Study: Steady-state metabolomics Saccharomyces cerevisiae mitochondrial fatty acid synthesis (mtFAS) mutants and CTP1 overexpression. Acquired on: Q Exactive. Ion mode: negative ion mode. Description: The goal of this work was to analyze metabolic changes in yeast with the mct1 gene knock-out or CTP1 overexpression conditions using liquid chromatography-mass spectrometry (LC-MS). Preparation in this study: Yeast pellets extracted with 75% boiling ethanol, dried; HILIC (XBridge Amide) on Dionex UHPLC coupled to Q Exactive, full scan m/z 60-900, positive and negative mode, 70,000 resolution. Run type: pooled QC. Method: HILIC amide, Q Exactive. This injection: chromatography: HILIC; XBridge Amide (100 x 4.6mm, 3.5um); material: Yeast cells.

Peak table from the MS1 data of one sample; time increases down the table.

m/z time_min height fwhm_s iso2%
109.041 8.21 6.6e6 1 -
91.030 8.21 4.4e6 1 -
98.025 8.21 3.7e6 3 -
132.057 8.21 3.7e6 1 -
134.036 8.21 3.1e6 1 -
148.052 8.21 2.8e6 1 -
122.036 8.21 2.7e6 1 -
130.041 8.21 2.7e6 1 -
124.052 8.21 2.6e6 1 -
136.052 8.21 2.5e6 1 -
120.057 8.21 2.3e6 1 -
105.046 8.21 1.9e6 1 -
85.030 8.21 7.8e6 3 -
89.027 8.21 2.2e6 1 -
130.091 8.22 7.8e6 1 -
219.099 8.22 6.0e6 3 -
296.135 8.22 2.5e6 7 -
193.035 8.24 2.9e6 1 -
117.020 8.24 2.4e6 3 -
212.093 8.24 2.2e6 7 -
130.091 8.24 1.2e7 2 -
758.047 8.26 2.3e6 2 -
83.014 8.27 2.3e6 1 -
72.993 8.28 4.0e6 4 -
361.133 8.28 5.4e6 4 -
171.041 8.28 4.5e6 4 -
109.041 8.28 6.5e6 1 -
91.030 8.28 4.7e6 1 -
83.025 8.28 4.7e6 1 -
132.057 8.28 4.4e6 1 -
148.052 8.28 3.6e6 1 -
145.052 8.28 3.4e6 2 -
120.057 8.28 2.8e6 2 -
122.036 8.28 2.7e6 1 -
107.037 8.28 2.7e6 2 -
157.052 8.28 2.7e6 2 -
134.036 8.28 2.6e6 2 -
118.041 8.28 2.5e6 1 -
136.052 8.28 2.4e6 1 -
171.068 8.28 2.3e6 1 -
124.052 8.28 2.3e6 1 -
203.112 8.29 3.2e6 7 -
293.143 8.29 3.1e6 7 -
232.119 8.29 2.9e6 7 -
253.130 8.29 2.8e6 8 -
283.105 8.29 1.9e6 4 -
173.093 8.29 1.4e7 2 -
214.109 8.29 4.6e6 4 -
83.014 8.29 2.4e6 1 -
106.041 8.31 4.7e6 1 -
83.025 8.31 2.3e6 1 -
87.009 8.31 1.1e7 3 -
132.868 8.31 2.0e6 4 -
164.072 8.31 1.2e7 6 -
148.044 8.31 1.1e7 1 -
131.035 8.31 9.7e6 1 -
128.036 8.31 9.5e6 7 -
95.014 8.31 8.5e6 1 -
172.098 8.31 5.0e6 1 -
149.046 8.31 4.9e6 1 -
294.119 8.31 4.4e6 1 -
220.065 8.31 4.3e6 3 -
73.029 8.31 3.4e6 1 -
135.030 8.31 3.1e6 1 -
180.073 8.31 3.0e6 2 29
83.014 8.31 2.9e6 1 -
226.109 8.31 2.4e6 5 -
193.035 8.33 4.4e6 1 -
195.051 8.33 3.6e6 1 -
87.009 8.34 1.2e7 1 -
181.072 8.34 1.3e7 4 -
333.130 8.34 1.0e7 4 -
175.073 8.34 4.6e6 3 -
310.096 8.35 3.4e6 4 -
274.129 8.35 2.2e6 4 -
244.119 8.35 5.0e6 4 -
131.046 8.35 2.8e6 4 -
116.072 8.36 6.5e6 4 -
199.038 8.36 2.6e6 7 -
424.031 8.36 5.2e6 4 -
216.036 8.36 4.9e6 3 -
83.014 8.36 3.5e6 2 -
203.083 8.36 2.0e6 4 -
106.041 8.37 1.2e7 1 -
83.025 8.37 2.7e6 2 -
109.041 8.37 2.4e6 1 -
130.091 8.38 1.0e7 3 -
148.044 8.38 9.0e6 4 -
83.014 8.38 3.7e6 1 -
236.093 8.38 3.0e6 4 -
326.124 8.38 2.8e6 4 -
179.062 8.38 2.6e6 3 -
156.067 8.38 2.5e6 5 -
193.035 8.40 1.2e7 1 -
195.051 8.40 5.5e6 2 -
117.020 8.40 4.2e6 1 -
103.004 8.40 4.1e6 1 -
191.020 8.40 4.1e6 1 -
175.025 8.40 3.9e6 1 -
115.004 8.40 3.8e6 1 -
